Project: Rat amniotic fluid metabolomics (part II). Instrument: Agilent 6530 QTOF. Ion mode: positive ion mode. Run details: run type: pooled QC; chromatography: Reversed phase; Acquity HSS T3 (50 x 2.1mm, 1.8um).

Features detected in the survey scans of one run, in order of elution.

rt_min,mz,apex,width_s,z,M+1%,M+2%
8.49,160.570,2.9e3,7,2,34,-
8.49,434.194,2.2e3,4,-,-,-
8.49,558.165,1.9e3,3,2,75,-
8.50,271.080,1.1e4,4,1,12,-
8.50,773.231,6.1e3,6,-,-,-
8.50,775.229,2.8e3,6,1,47,-
8.50,428.094,2.8e3,7,-,-,-
8.50,368.124,2.0e3,6,2,36,-
8.51,432.106,5.5e3,8,1,24,-
8.51,169.575,5.3e3,7,2,25,-
8.51,237.127,4.1e3,5,1,19,-
8.51,747.210,4.1e3,5,1,44,-
8.51,221.132,3.7e3,5,-,-,-
8.51,777.246,3.6e3,6,-,-,-
8.51,409.125,2.6e3,7,-,-,-
8.51,485.123,2.4e3,8,1,32,-
8.51,723.253,2.2e3,5,2,93,-
8.51,255.123,2.1e3,6,-,-,-
8.51,417.115,2.0e3,8,1,31,-
8.52,885.334,9.6e3,4,2,116,-
8.52,299.165,9.5e3,5,1,22,-
8.52,737.255,6.8e3,6,1,46,32
8.52,741.243,6.5e3,5,2,87,-
8.52,297.149,5.5e3,5,-,-,-
8.52,904.305,5.1e3,4,2,98,-
8.52,204.561,4.1e3,8,-,-,-
8.52,385.105,3.0e3,5,-,-,-
8.52,235.081,2.6e3,4,-,-,-
8.52,704.271,2.0e3,4,2,89,-
8.52,675.275,2.0e3,4,-,-,-
8.52,427.091,1.1e4,7,-,-,-
8.52,301.145,5.9e3,5,1,25,9
8.52,191.570,5.2e3,8,2,34,-
8.52,347.150,4.5e3,6,1,27,-
8.52,541.195,3.7e3,5,2,49,-
8.52,447.074,2.6e3,7,-,-,-
8.52,209.128,2.5e3,5,-,-,-
8.53,304.122,6.2e3,6,2,47,-
8.53,473.114,5.1e3,8,1,33,-
8.53,335.124,4.3e3,6,2,46,-
8.53,777.238,4.2e3,6,1,72,-
8.53,429.091,4.1e3,7,-,-,-
8.53,731.736,1.9e3,7,1,31,-
8.54,467.150,4.0e3,8,1,33,-
8.54,162.052,3.3e3,8,-,-,-
8.54,183.569,3.1e3,9,-,-,-
8.54,774.233,2.6e3,6,-,-,-
8.54,219.102,2.6e3,5,-,-,-
8.55,181.086,2.7e3,9,-,-,-
8.55,558.168,2.2e3,4,-,-,-
8.55,151.037,1.9e3,4,-,-,-
8.56,211.095,5.0e3,6,-,-,-
8.57,184.561,2.4e3,8,-,-,-
8.59,148.076,4.4e3,5,-,-,-
8.59,151.039,2.2e3,3,-,-,-
8.67,136.040,1.9e3,8,-,-,-
8.68,211.095,2.1e3,5,-,-,-
8.69,211.097,2.0e3,6,-,-,-
8.71,159.041,2.0e3,4,-,-,-
8.72,260.090,2.6e3,6,-,-,-
8.72,238.109,3.9e3,6,-,-,-
8.75,437.237,6.0e3,4,1,21,-
8.78,361.141,2.1e3,5,1,29,-
8.82,184.996,3.1e3,6,-,-,-
8.82,85.043,2.8e3,12,-,-,-
8.83,184.993,3.4e3,26,-,-,-
8.83,143.033,2.2e3,13,-,-,-
8.85,593.793,3.4e3,12,2,91,-
8.87,594.045,4.6e3,12,2,37,-
8.91,267.116,2.6e3,5,1,18,-
8.92,183.573,5.3e3,5,-,-,-
8.92,371.147,9.6e3,4,1,24,5
8.92,205.568,7.6e3,5,2,31,-
8.92,433.117,6.9e3,5,1,33,6
8.92,226.082,6.0e3,6,2,29,-
8.92,241.159,5.1e3,5,1,22,-
8.92,204.086,4.6e3,5,2,28,-
8.92,368.140,2.9e3,3,2,38,-
8.92,245.128,2.8e3,5,-,-,-
8.92,388.651,2.6e3,2,2,37,-
8.92,366.191,2.1e3,5,1,32,-
8.92,345.168,2.0e3,5,-,-,-
8.93,97.973,2.7e3,2,-,-,-
8.93,214.574,2.1e3,5,-,-,-
8.93,185.050,2.0e3,6,-,-,-
8.97,184.996,3.0e3,9,-,-,-
8.99,192.066,4.5e3,7,1,15,-
9.06,127.984,2.6e3,7,-,-,-
9.17,85.043,2.9e3,5,-,-,-
9.18,271.117,2.2e3,5,-,-,-
9.21,144.985,2.3e3,87,-,-,-
9.26,321.096,5.1e3,6,-,-,-
9.26,189.548,3.8e3,6,2,19,-
9.26,170.989,2.4e3,84,-,-,-
9.27,383.065,2.4e3,6,1,20,-
9.27,169.033,2.3e3,4,-,-,-
9.27,140.068,2.1e3,123,-,-,-
9.33,184.993,3.6e3,40,-,-,-
9.34,227.128,2.0e3,10,-,-,-
9.35,397.162,2.6e3,8,1,22,39
9.37,167.103,5.0e3,6,-,-,-
9.43,142.967,4.8e3,256,-,-,-
9.44,186.993,2.0e3,10,-,-,-
9.46,276.129,2.0e3,6,-,-,-
9.47,481.262,4.9e3,4,1,23,-
9.47,253.107,2.6e3,4,-,-,-
9.47,199.130,2.1e3,5,-,-,-
9.56,204.105,3.4e3,5,-,-,-
9.68,127.985,3.3e3,74,-,-,-
9.68,186.993,2.0e3,17,-,-,-
9.72,149.003,3.1e3,107,-,-,-
9.77,817.582,2.1e3,6,-,-,-
9.78,980.901,1.9e3,5,-,-,-
9.78,923.013,2.3e3,106,1,22,-
9.83,143.997,4.8e3,115,-,-,-
9.88,199.131,3.0e3,5,-,-,-
9.90,473.195,2.6e3,8,-,-,-
9.93,471.199,7.6e3,7,1,22,-
9.95,313.199,2.0e3,6,-,-,-
9.99,475.326,5.9e3,6,1,35,-
10.04,163.132,4.5e3,5,1,13,-
10.04,170.990,2.2e3,49,-,-,-
10.09,131.106,2.8e3,6,-,-,-
10.10,197.083,2.3e3,7,-,-,-
10.11,291.113,4.4e3,6,1,16,-
10.11,525.289,3.9e3,4,1,27,-
10.12,186.994,2.0e3,16,-,-,-
10.22,291.112,7.2e3,5,1,13,-
10.22,131.107,4.9e3,5,-,-,-
10.22,123.057,4.7e3,5,-,-,-
10.22,73.066,3.5e3,4,1,9,-
10.23,207.159,1.1e4,5,1,14,-
10.28,127.985,3.4e3,54,-,-,-
10.36,139.966,2.1e3,64,-,-,-
10.37,207.159,8.4e3,5,-,-,-
10.37,291.112,6.2e3,5,1,15,-
10.37,131.107,4.9e3,4,-,-,-
10.38,123.057,4.1e3,6,-,-,-
10.38,73.065,3.5e3,5,-,-,-
10.39,870.407,1.9e3,4,2,79,-
10.46,140.991,2.0e3,6,-,-,-
10.48,73.065,2.7e3,4,-,-,-
10.48,186.993,2.1e3,19,-,-,-
10.52,213.159,2.6e3,5,-,-,-
10.52,243.077,1.9e3,5,-,-,-
10.53,186.990,2.0e3,5,-,-,-
10.60,195.067,1.9e3,4,-,-,-
10.63,179.105,7.7e3,5,1,10,-
10.63,149.059,5.3e3,5,-,-,-
10.63,223.130,2.0e3,13,-,-,-
10.66,213.110,2.4e3,7,1,22,-
10.67,285.096,6.7e3,5,1,14,-
10.68,269.137,2.1e3,6,-,-,-
10.68,569.315,2.6e3,4,-,-,-
10.68,151.036,2.5e3,91,-,-,-
10.69,247.095,6.2e3,5,1,14,-
10.76,211.096,9.1e3,6,1,13,-
10.76,171.102,3.7e3,5,-,-,-
10.76,134.547,3.1e3,5,-,-,-
10.77,134.549,2.4e3,5,-,-,-
10.77,227.060,2.0e3,5,-,-,-
10.78,145.956,1.9e3,58,-,-,-
10.78,186.993,2.5e3,13,-,-,-
10.83,170.987,2.1e3,3,-,-,-
10.88,184.990,4.0e3,4,-,-,-
10.93,151.038,2.0e3,6,-,-,-
10.94,149.004,2.7e3,96,-,-,-
10.96,116.985,3.2e3,153,-,-,-
11.05,209.095,3.1e3,3,-,-,-
11.05,195.105,2.4e3,2,-,-,-
11.07,151.041,2.7e3,7,-,-,-
11.09,227.127,3.6e3,8,-,-,-
11.09,237.115,2.0e3,4,-,-,-
11.13,249.112,2.4e3,6,-,-,-
11.15,279.019,6.5e3,5,1,12,-
11.15,117.006,5.8e3,3,-,-,-
11.15,411.106,3.5e3,4,1,25,-
11.16,138.027,2.1e3,5,-,-,-
11.18,923.012,2.2e3,386,-,-,-
11.19,170.990,2.2e3,20,-,-,-
11.21,168.985,2.5e3,86,-,-,-
11.25,136.042,2.0e3,15,-,-,-
11.29,142.032,2.1e3,4,-,-,-
11.33,229.142,5.6e3,5,-,-,-
11.35,136.040,2.0e3,15,-,-,-
11.46,140.991,2.2e3,11,-,-,-
11.48,186.992,2.4e3,32,-,-,-
11.53,588.410,2.8e3,5,1,41,24
11.53,168.985,2.6e3,26,-,-,-
11.53,211.096,2.5e3,5,-,-,-
11.54,310.204,2.5e3,5,-,-,-
11.56,333.146,2.5e3,6,1,25,-
11.58,222.960,2.3e3,167,-,-,-
11.68,213.066,7.0e3,5,1,13,-
11.68,139.966,2.1e3,30,-,-,-
11.68,168.016,2.1e3,48,-,-,-
11.68,191.084,3.4e3,6,-,-,-
11.69,277.048,3.0e3,4,-,-,-
11.70,173.978,2.0e3,51,-,-,-
11.77,170.989,2.3e3,82,-,-,-
11.88,383.125,1.9e3,4,-,-,-
11.88,361.140,4.6e3,5,1,25,-
11.93,195.105,2.2e3,8,-,-,-
11.94,227.126,2.4e3,8,-,-,-
11.99,140.994,2.0e3,6,-,-,-
12.00,143.033,2.6e3,221,-,-,-
12.01,333.146,2.1e3,5,1,24,-
12.02,170.987,2.1e3,6,-,-,-
12.04,144.985,2.3e3,24,-,-,-
12.06,173.977,1.9e3,13,-,-,-
12.09,168.985,2.8e3,45,-,-,-
12.14,136.039,2.2e3,6,-,-,-
12.15,355.129,2.2e3,6,-,-,-
12.16,301.122,2.3e3,4,1,24,-
12.17,186.992,2.6e3,49,-,-,-
12.23,151.036,2.7e3,193,-,-,-
12.24,290.144,2.1e3,5,-,-,-
12.24,136.042,1.9e3,4,-,-,-
12.24,476.299,1.9e3,5,1,28,-
12.29,195.103,2.1e3,2,-,-,-
12.34,136.039,1.9e3,6,-,-,-
12.38,184.992,5.0e3,5,-,-,-
12.46,139.966,2.6e3,39,-,-,-
12.46,145.956,2.4e3,120,-,-,-
12.49,144.986,2.2e3,6,-,-,-
12.49,140.986,2.2e3,6,-,-,-
12.59,254.173,3.4e3,7,1,23,-
12.59,222.146,3.3e3,7,-,-,-
12.59,140.963,1.9e3,3,-,-,-
12.62,149.004,2.9e3,152,-,-,-
12.65,140.989,2.1e3,6,-,-,-
12.69,122.054,2.0e3,5,-,-,-
12.70,168.016,1.9e3,75,-,-,-
12.74,139.967,2.7e3,51,-,-,-
12.80,186.991,2.7e3,29,-,-,-
12.87,143.996,5.8e3,159,-,-,-
12.90,166.088,2.2e3,5,-,-,-
12.92,143.032,2.8e3,74,-,-,-
12.92,136.039,2.0e3,7,-,-,-
12.94,140.995,2.0e3,8,-,-,-
12.95,140.988,1.9e3,5,-,-,-
13.04,337.112,2.0e3,6,-,-,-
13.05,140.986,2.1e3,7,-,-,-
13.06,140.994,2.4e3,6,-,-,-
13.06,151.035,2.1e3,6,-,-,-
13.11,563.201,2.1e3,7,-,-,-
13.13,186.990,2.7e3,30,-,-,-
13.14,166.087,3.0e3,6,-,-,-
13.19,203.103,2.3e3,6,1,16,-
13.19,170.989,2.5e3,50,-,-,-
13.25,173.974,2.0e3,5,-,-,-
13.27,140.962,1.9e3,13,-,-,-
13.40,140.986,2.1e3,6,-,-,-
13.40,136.042,1.9e3,19,-,-,-
13.42,140.993,2.8e3,19,-,-,-
13.42,144.984,2.5e3,64,-,-,-
13.44,173.978,2.3e3,69,-,-,-
13.45,315.138,1.9e3,3,-,-,-
13.53,236.072,6.4e3,5,-,-,-
13.53,347.161,5.2e3,5,1,23,-
13.54,168.984,3.2e3,63,-,-,-
13.55,170.992,1.9e3,4,-,-,-
13.57,482.995,3.0e3,4,2,57,-
13.58,483.245,2.6e3,5,2,40,-
13.59,168.986,2.9e3,3,-,-,-
13.60,140.985,2.1e3,3,-,-,-
13.61,170.988,2.8e3,10,-,-,-
13.62,186.990,2.8e3,15,-,-,-
13.63,227.127,2.3e3,4,-,-,-
13.66,129.025,2.0e3,6,-,-,-
13.68,200.025,2.1e3,55,-,-,-
13.72,140.993,2.4e3,8,-,-,-
13.74,185.118,4.1e3,6,-,-,-
13.74,129.028,1.9e3,6,-,-,-
13.78,136.041,2.0e3,23,-,-,-
13.80,173.977,2.1e3,13,-,-,-
13.86,168.986,2.9e3,4,-,-,-
13.88,140.989,2.7e3,11,-,-,-
13.93,184.991,6.3e3,260,-,-,-
13.93,261.113,3.1e3,6,-,-,-
13.93,170.988,2.1e3,11,-,-,-
13.97,347.161,4.3e3,5,1,25,-
13.99,214.916,1.9e3,5,-,-,-
14.03,170.990,2.0e3,23,-,-,-
14.04,140.994,2.4e3,6,-,-,-
14.04,315.136,2.3e3,10,-,-,-
14.04,129.027,2.1e3,14,-,-,-
14.09,186.990,2.8e3,26,-,-,-
14.15,187.133,2.8e3,7,-,-,-
14.17,155.107,3.2e3,6,-,-,-
14.23,345.206,5.4e3,5,1,27,-
14.23,222.962,2.1e3,5,-,-,-
14.24,367.189,2.0e3,5,1,33,-
14.26,144.984,2.9e3,62,-,-,-
14.29,139.966,2.6e3,53,-,-,-
14.30,222.960,2.6e3,200,-,-,-
14.34,168.016,2.1e3,45,-,-,-
14.34,170.991,2.1e3,15,-,-,-
14.36,261.110,8.9e3,3,1,15,-
14.40,140.990,2.4e3,6,-,-,-
14.41,213.146,6.9e3,5,-,-,-
14.44,200.025,2.3e3,52,-,-,-
14.50,214.180,1.0e4,6,1,14,-
14.50,237.161,3.3e3,6,-,-,-
14.53,377.196,6.9e3,5,1,27,-
14.53,331.205,6.7e3,5,1,24,-
14.53,415.151,1.9e3,3,-,-,-
14.54,209.118,9.9e3,4,-,-,-
14.54,461.149,9.8e3,5,1,28,8
14.54,394.223,2.3e3,5,1,24,-
14.55,317.137,1.1e4,5,1,21,-
14.55,208.076,9.9e3,5,2,22,-
14.55,277.145,8.7e3,6,1,23,-
14.55,178.563,2.9e3,5,-,-,-
14.60,143.032,2.6e3,66,-,-,-
14.62,227.163,2.1e3,7,-,-,-
14.65,275.118,2.6e3,6,-,-,-
14.65,191.164,4.7e3,7,-,-,-
14.65,59.050,3.9e3,6,-,-,-
14.65,129.027,2.2e3,31,-,-,-
14.66,115.112,2.6e3,7,-,-,-
14.69,140.989,2.8e3,8,-,-,-
14.70,315.122,3.6e3,5,1,22,-
14.70,216.196,6.1e3,5,1,14,-
14.70,239.176,3.5e3,6,-,-,-
14.70,192.140,2.2e3,4,-,-,-
14.75,170.992,2.0e3,6,-,-,-
14.83,140.990,2.7e3,13,-,-,-
14.84,173.977,2.3e3,13,-,-,-
14.85,139.967,2.4e3,40,-,-,-
14.89,277.143,4.4e3,15,-,-,-
14.89,324.226,2.0e3,7,1,23,-
14.93,151.036,2.5e3,50,-,-,-
14.93,136.039,1.9e3,6,-,-,-
14.95,170.990,2.0e3,16,-,-,-
14.97,265.143,2.7e3,4,-,-,-
14.99,140.993,3.3e3,6,-,-,-
14.99,140.962,2.2e3,5,-,-,-
15.00,149.010,2.0e3,3,-,-,-
15.01,177.056,3.5e3,5,-,-,-
15.03,129.029,2.1e3,3,-,-,-
15.03,156.992,2.0e3,5,-,-,-
15.04,173.974,2.1e3,2,-,-,-
15.06,347.185,3.0e3,5,-,-,-
15.07,136.041,1.9e3,21,-,-,-
15.09,297.169,2.1e3,10,-,-,-
15.10,241.178,5.1e3,5,-,-,-
15.10,307.087,3.4e3,6,1,18,-
15.10,205.017,2.8e3,7,-,-,-
15.10,302.107,3.4e3,6,-,-,-
15.11,151.558,3.5e3,5,2,28,-
15.11,57.071,2.5e3,6,-,-,-
15.12,279.205,2.2e3,5,-,-,-
15.15,170.988,2.2e3,7,-,-,-
15.17,233.118,2.4e3,5,-,-,-
15.19,144.984,2.8e3,63,-,-,-
15.20,140.988,2.8e3,11,-,-,-
15.20,233.115,2.5e3,5,-,-,-
15.21,156.991,2.0e3,15,-,-,-
15.23,149.005,2.5e3,23,-,-,-
15.25,307.095,2.4e3,6,-,-,-
15.27,254.173,2.1e3,8,-,-,-
15.28,214.919,2.1e3,131,-,-,-
15.30,255.160,2.2e3,6,-,-,-
15.34,363.114,2.0e3,5,-,-,-
15.35,165.091,6.5e3,5,-,-,-
15.35,277.147,6.5e3,5,-,-,-
15.35,179.570,4.9e3,5,2,23,-
15.35,300.133,3.2e3,6,-,-,-
15.35,261.147,3.1e3,3,-,-,-
15.35,168.016,2.3e3,87,-,-,-
15.35,278.152,7.3e3,5,-,-,-
15.35,222.960,2.4e3,125,-,-,-
15.37,168.984,3.7e3,126,-,-,-
15.38,173.977,2.3e3,27,-,-,-
15.40,156.990,1.9e3,7,-,-,-
15.44,156.994,1.9e3,7,-,-,-
15.45,337.111,2.0e3,8,1,34,-
15.46,347.222,8.3e3,5,1,26,-
15.46,369.205,8.2e3,5,1,27,-
15.46,194.118,4.1e3,141,-,-,-
15.46,315.135,3.7e3,5,1,24,81
15.46,140.990,2.9e3,7,-,-,-
15.46,149.008,1.9e3,3,-,-,-
15.48,149.006,2.0e3,8,-,-,-
15.51,299.127,8.1e3,6,-,-,-
15.54,265.177,4.9e3,9,1,21,-
15.55,273.112,2.5e3,5,-,-,-
15.60,140.990,3.1e3,4,-,-,-
15.65,315.136,5.1e3,5,1,23,-
15.65,337.114,3.4e3,4,1,23,-
15.67,129.028,2.5e3,22,-,-,-
15.70,168.985,3.4e3,11,-,-,-
15.72,132.003,4.8e3,680,-,-,-
15.72,143.031,2.7e3,56,-,-,-
15.75,337.113,2.1e3,5,-,-,-
15.75,261.097,2.2e3,4,-,-,-
15.77,247.131,2.7e3,6,-,-,-
15.77,144.983,2.5e3,3,-,-,-
15.79,149.023,9.0e3,5,-,-,-
